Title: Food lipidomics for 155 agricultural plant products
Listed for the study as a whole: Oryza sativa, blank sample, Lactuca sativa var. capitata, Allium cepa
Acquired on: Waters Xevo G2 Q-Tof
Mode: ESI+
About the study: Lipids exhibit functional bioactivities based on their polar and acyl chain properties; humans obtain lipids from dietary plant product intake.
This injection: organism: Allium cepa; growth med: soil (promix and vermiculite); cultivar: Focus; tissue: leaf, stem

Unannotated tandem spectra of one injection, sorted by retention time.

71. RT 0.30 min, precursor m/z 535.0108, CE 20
113.0420=100, 444.9866=39, 114.0480=38,
446.9918=33, 130.0401=22, 161.0118=21,
230.9322=21, 133.0153=20, 162.0155=19,
195.0035=18

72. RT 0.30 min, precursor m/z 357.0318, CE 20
113.0413=100, 142.9989=61, 117.0152=26,
143.0076=21, 161.0066=19, 113.0316=17,
115.0265=11, 163.0124=11, 114.0498=11,
112.0382=9

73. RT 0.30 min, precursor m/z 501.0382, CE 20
113.0425=100, 142.9994=21, 111.0246=15,
163.0258=15, 158.9967=15, 174.9660=15,
161.0102=14, 129.0390=11, 323.0301=8,
112.0272=8

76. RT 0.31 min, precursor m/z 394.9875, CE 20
113.0424=100, 112.0353=97, 127.0173=74,
111.0287=73, 176.9904=57, 101.0465=51,
125.0105=46, 151.0227=35, 144.0056=33,
138.1001=30

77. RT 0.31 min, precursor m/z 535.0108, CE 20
113.0440=100, 161.0132=29, 129.0425=21,
445.0220=18, 145.0126=17, 142.9978=17,
447.0159=15, 163.0038=14, 163.0310=14,
444.9801=12

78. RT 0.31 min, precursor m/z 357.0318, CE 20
113.0440=100, 142.9997=54, 112.0365=23,
239.0379=21, 161.0117=16, 134.9969=13,
122.9902=13, 128.0294=12, 145.0247=8,
111.0236=8

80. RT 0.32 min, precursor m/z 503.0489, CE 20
113.0436=100, 323.0274=20, 145.0137=18,
163.0250=17, 114.0455=16, 158.9903=13,
111.0257=11, 161.0102=10, 129.0416=8,
142.9961=8

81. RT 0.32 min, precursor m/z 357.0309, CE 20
142.9983=100, 113.0452=85, 143.0652=29,
101.0423=27, 111.0283=25, 112.0335=21,
145.0051=17, 129.0378=14, 130.0375=12,
157.0697=10

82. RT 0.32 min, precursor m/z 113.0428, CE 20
113.0474=100

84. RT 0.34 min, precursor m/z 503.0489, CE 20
113.0432=100, 145.0118=17, 114.0477=16,
158.9944=15, 323.0301=11, 101.0456=10,
163.0206=10, 163.0289=10, 111.0225=9,
116.9753=9

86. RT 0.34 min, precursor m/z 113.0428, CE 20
100.0194=100

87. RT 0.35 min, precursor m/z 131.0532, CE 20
131.0560=100, 131.0004=95

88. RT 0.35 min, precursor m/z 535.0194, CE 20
113.0451=100, 129.0429=18, 111.0256=12,
355.0018=11, 156.9695=10, 130.0430=10,
127.0247=10, 193.9903=9, 145.0138=9,
131.0551=8

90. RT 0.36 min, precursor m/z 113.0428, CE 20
113.0438=100, 102.0346=32

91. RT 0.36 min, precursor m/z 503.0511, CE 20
113.0435=100, 142.9980=29, 163.0293=22,
114.0454=20, 111.0284=17, 161.0134=15,
324.0275=12, 158.9901=12, 129.0385=10,
145.0146=10

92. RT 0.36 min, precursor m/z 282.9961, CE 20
112.0345=100, 111.0268=62, 113.0432=53,
102.0366=39, 128.0310=21, 111.0324=16,
127.0044=16, 101.0422=15, 143.0033=11,
104.9864=9

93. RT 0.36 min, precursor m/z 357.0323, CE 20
113.0426=100, 143.0060=47, 101.0487=29,
112.0320=25, 142.9937=23, 146.0107=20,
161.0129=17, 151.0288=12, 129.0369=11,
116.0302=11

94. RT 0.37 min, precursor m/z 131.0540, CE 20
103.0581=100

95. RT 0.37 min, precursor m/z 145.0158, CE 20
111.0280=100, 114.0336=74, 115.0295=51,
131.9949=51, 131.9855=44

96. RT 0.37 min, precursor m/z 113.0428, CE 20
113.0511=100

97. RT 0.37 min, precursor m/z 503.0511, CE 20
113.0415=100, 413.0293=39, 113.0474=29,
323.0252=26, 111.0275=24, 158.9912=22,
112.0354=15, 145.0131=14, 161.0102=14,
163.0275=13

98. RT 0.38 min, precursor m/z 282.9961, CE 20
113.0424=100, 111.0252=64, 112.0311=58,
112.0383=31, 145.0046=26, 111.0316=23,
142.9969=21, 101.0432=21, 114.0311=18,
130.9998=18

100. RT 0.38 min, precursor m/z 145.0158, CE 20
112.0353=100, 111.0298=75, 145.0152=40,
132.9703=16, 105.9547=14, 142.9997=14

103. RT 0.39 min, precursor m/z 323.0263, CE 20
111.0276=100, 113.0421=44, 142.9997=23,
112.0331=18, 144.0056=17, 143.9967=13,
128.0253=13, 144.0138=12, 129.0334=10,
104.9847=10

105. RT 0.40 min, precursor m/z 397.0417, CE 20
113.0414=100, 145.0172=21, 114.0453=15,
111.0260=14, 130.0453=12, 112.0386=9,
112.0322=8, 110.9287=5, 114.0517=5,
127.0268=5

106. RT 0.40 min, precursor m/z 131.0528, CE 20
105.0711=100, 114.0462=82

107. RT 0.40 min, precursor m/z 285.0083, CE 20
113.0425=100, 129.0349=77, 178.9803=49,
112.0347=31, 101.0445=29, 114.0454=26,
101.1110=22, 112.0264=17, 145.0129=16,
118.0691=14

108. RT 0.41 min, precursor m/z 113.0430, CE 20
113.0468=100, 113.0398=89

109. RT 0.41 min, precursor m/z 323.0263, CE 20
111.0272=100, 113.0430=66, 142.9995=66,
112.0346=36, 104.9886=23, 111.0348=19,
101.0416=19, 129.0347=17, 219.0068=17,
114.0325=16

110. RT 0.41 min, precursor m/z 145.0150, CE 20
111.0258=100, 112.0350=87, 105.9562=44
